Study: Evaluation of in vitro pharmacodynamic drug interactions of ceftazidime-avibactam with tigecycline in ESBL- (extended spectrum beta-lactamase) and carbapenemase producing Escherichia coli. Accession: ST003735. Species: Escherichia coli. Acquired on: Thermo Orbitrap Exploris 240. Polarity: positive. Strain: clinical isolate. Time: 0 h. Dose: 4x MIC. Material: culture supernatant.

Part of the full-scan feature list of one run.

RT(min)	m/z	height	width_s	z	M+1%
6.03	543.313	1.4e6	10	1	28
6.03	376.154	9.8e5	9	-	-
6.03	643.347	7.6e5	8	1	53
6.03	603.316	6.9e5	6	-	-
6.03	566.301	6.1e5	9	-	-
6.03	61.778	5.8e5	7	-	-
6.03	601.264	5.2e5	5	-	-
6.05	156.072	5.4e6	7	-	-
6.05	372.156	5.0e6	8	1	15
6.05	471.281	5.0e6	20	1	26
6.05	721.322	2.1e6	7	1	40
6.05	248.108	1.5e6	7	-	-
6.05	150.054	1.3e6	6	-	-
6.05	737.296	6.8e5	7	-	-
6.05	150.053	6.2e5	13	-	-
6.05	606.315	5.7e5	7	-	-
6.05	709.378	5.6e5	6	-	-
6.06	511.287	3.0e6	8	1	28
6.06	655.314	3.0e6	6	1	38
6.06	575.321	1.8e6	6	1	33
6.06	129.102	1.2e6	14	-	-
6.06	628.300	6.5e5	7	-	-
6.06	350.190	5.7e5	5	-	-
6.08	520.279	4.5e6	6	1	26
6.08	150.061	1.9e6	9	-	-
6.08	677.296	1.5e6	6	1	24
6.08	532.279	1.4e6	7	1	26
6.08	611.288	1.2e6	5	-	-
6.08	150.063	6.7e5	9	-	-
6.08	633.270	6.1e5	5	1	43
6.08	693.270	5.7e5	4	-	-
6.08	218.121	5.1e5	15	-	-
6.08	665.352	4.9e5	6	-	-
6.10	344.104	4.9e6	6	1	15
6.10	378.202	3.7e6	7	1	19
6.10	328.130	2.6e6	6	-	-
6.10	531.295	1.3e6	6	1	24
6.10	667.377	1.2e6	10	1	35
6.10	657.324	1.1e6	6	1	39
6.10	157.097	1.1e6	15	-	-
6.10	316.198	7.8e5	8	-	-
6.10	74.060	6.4e5	13	-	-
6.10	407.265	5.1e5	12	-	-
6.10	424.219	4.9e5	6	-	-
6.11	591.316	5.8e6	6	1	26
6.11	330.202	4.1e6	7	1	17
6.11	102.055	3.8e6	13	-	-
6.11	61.011	3.0e6	12	-	-
6.11	151.057	1.9e6	12	-	-
6.11	138.055	1.3e6	11	-	-
6.11	400.186	1.0e6	7	-	-
6.11	109.063	9.3e5	12	-	-
6.11	613.298	9.3e5	5	1	35
6.11	87.026	8.5e5	13	-	-
6.11	445.265	5.9e5	7	-	-
6.11	508.279	5.9e5	6	-	-
6.11	352.020	5.5e5	7	-	-
6.11	705.331	5.0e5	5	-	-
6.13	251.114	1.3e6	10	-	-
6.13	505.276	1.1e6	7	1	21
6.13	151.055	9.0e5	11	-	-
6.13	663.370	7.8e5	7	-	-
6.13	615.370	7.0e5	5	-	-
6.14	308.158	3.9e6	7	1	16
6.14	211.144	2.6e6	7	1	16
6.14	287.173	2.2e6	7	-	-
6.14	183.149	1.9e6	7	-	-
6.14	593.326	1.9e6	6	1	29
6.14	519.255	9.2e5	9	1	29
6.14	150.033	6.2e5	12	-	-
6.14	134.031	5.4e5	12	-	-
6.14	226.082	5.0e5	13	-	-
6.16	491.250	2.5e6	7	1	26
6.16	470.297	2.3e6	8	1	22
6.16	645.381	1.7e6	7	1	28
6.16	138.048	1.6e6	12	-	-
6.16	150.055	1.2e6	7	-	-
6.16	320.197	1.1e6	7	-	-
6.16	511.323	1.0e6	7	1	29
6.16	245.149	1.0e6	7	-	-
6.16	74.060	6.9e5	7	-	-
6.16	415.266	5.7e5	7	-	-
6.16	728.417	4.9e5	7	-	-
6.17	483.292	5.2e5	20	-	-
6.19	400.219	2.8e6	12	1	20
6.19	527.282	1.4e6	7	1	24
6.19	352.187	1.2e6	7	1	18
6.19	556.334	1.0e6	10	1	28
6.19	313.121	9.9e5	6	-	-
6.19	302.207	6.0e5	10	-	-
6.19	511.219	5.3e5	14	-	-
6.19	204.136	4.9e5	11	-	-
6.21	443.250	4.1e6	12	1	22
6.21	157.133	2.9e6	10	1	7
6.21	419.145	2.5e6	6	1	22
6.21	457.265	1.8e6	17	1	25
6.21	185.128	1.0e6	10	-	-
6.21	465.232	6.4e5	13	-	-
6.21	481.205	6.4e5	10	1	25
6.22	457.277	5.9e5	7	-	-
6.22	413.203	5.3e5	8	-	-
6.24	60.055	1.4e6	5	-	-
6.24	588.359	8.2e5	7	-	-
6.24	412.184	5.9e5	8	-	-
6.24	203.144	5.8e5	10	-	-
6.24	396.210	5.1e5	8	-	-
6.25	599.376	1.0e6	6	1	30
6.25	733.433	7.2e5	7	1	56
6.27	674.386	7.9e5	7	-	-
6.27	369.250	5.6e5	13	-	-
6.28	209.128	3.0e6	11	1	13
6.28	349.206	1.3e6	14	-	-
6.28	683.371	8.5e5	16	-	-
6.28	508.287	7.9e5	6	1	28
6.28	473.283	7.7e5	7	-	-
6.28	227.152	7.2e5	10	-	-
6.28	436.216	7.1e5	12	1	22
6.28	74.060	6.9e5	4	-	-
6.30	200.103	1.7e6	17	-	-
6.30	555.244	1.1e6	15	1	31
6.30	452.190	8.2e5	7	1	19
6.31	456.208	8.6e5	7	-	-
6.33	414.234	4.3e6	10	1	19
6.33	585.360	3.2e6	10	1	27
6.33	419.261	1.3e6	9	1	26
6.33	471.221	1.0e6	9	1	20
6.33	431.250	7.1e5	8	-	-
6.34	449.239	6.0e6	11	1	25
6.34	145.108	4.7e6	7	-	-
6.34	226.130	4.5e6	6	1	8
6.34	441.234	3.1e6	17	1	25
6.34	172.097	2.4e6	6	1	11
6.34	296.179	1.9e6	16	-	-
6.34	472.276	1.1e6	6	-	-
6.34	429.270	1.0e6	9	1	26
6.34	233.141	9.0e5	4	-	-
6.34	462.234	8.9e5	8	1	33
6.34	487.195	8.3e5	12	1	23
6.34	312.166	5.4e5	6	-	-
6.34	217.146	5.4e5	10	-	-
6.34	383.192	5.3e5	18	-	-
6.34	217.143	4.9e5	9	-	-
6.36	320.171	6.0e6	6	1	14
6.36	120.081	5.9e6	14	-	-
6.36	582.324	3.5e6	7	1	25
6.36	574.344	3.0e6	8	1	32
6.36	191.118	1.2e6	6	-	-
6.36	288.191	9.1e5	17	-	-
6.36	592.355	6.1e5	7	-	-
6.37	382.195	5.2e6	7	1	17
6.37	719.417	4.8e6	5	1	37
6.37	491.250	4.1e6	7	1	28
6.37	243.134	3.3e6	14	1	18
6.37	130.050	1.9e6	7	-	-
6.37	233.155	1.2e6	13	-	-
6.37	638.339	1.0e6	6	1	34
6.37	157.097	8.1e5	8	-	-
6.37	757.373	7.2e5	5	-	-
6.37	645.417	6.3e5	6	1	30
6.37	238.120	5.5e5	5	-	-
6.39	380.193	2.5e6	8	1	18
6.39	741.399	1.4e6	5	1	38
6.39	444.245	1.2e6	8	1	19
6.39	212.037	9.2e5	8	-	-
6.39	675.391	6.7e5	6	-	-
6.39	415.266	6.3e5	7	-	-
6.39	361.210	5.4e5	7	-	-
6.39	86.095	5.0e5	7	-	-
6.41	74.060	2.1e6	13	-	-
6.41	169.133	6.3e5	10	-	-
6.42	281.149	3.5e6	7	1	15
6.42	126.077	1.6e6	6	-	-
6.42	234.147	1.4e6	12	-	-
6.42	271.105	9.5e5	8	-	-
6.42	238.107	7.8e5	6	-	-
6.42	74.059	5.0e5	13	-	-
6.44	187.144	5.1e6	13	1	10
6.44	255.131	3.2e6	7	1	13
6.44	120.081	3.0e6	22	-	-
6.44	366.202	1.2e6	6	1	17
6.45	90.055	1.6e6	19	-	-
6.45	397.255	1.0e6	9	1	21
6.45	591.286	5.4e5	8	-	-
6.47	359.145	1.9e6	7	1	19
6.47	499.276	1.7e6	6	1	21
6.47	488.253	7.0e5	19	-	-
6.47	530.318	6.7e5	11	-	-
6.47	480.318	5.8e5	8	-	-
6.47	608.303	5.1e5	9	-	-
6.48	456.245	1.1e6	8	1	25
6.48	338.168	9.9e5	9	-	-
6.48	414.166	5.7e5	6	-	-
6.48	374.175	4.9e5	5	-	-
6.51	204.142	3.0e6	7	-	-
6.51	346.197	1.2e6	12	-	-
6.51	313.121	8.0e5	7	-	-
6.51	97.076	7.2e5	15	-	-
6.51	214.155	5.9e5	13	-	-
6.53	521.271	1.9e6	6	1	33
6.53	415.255	9.2e5	8	1	18
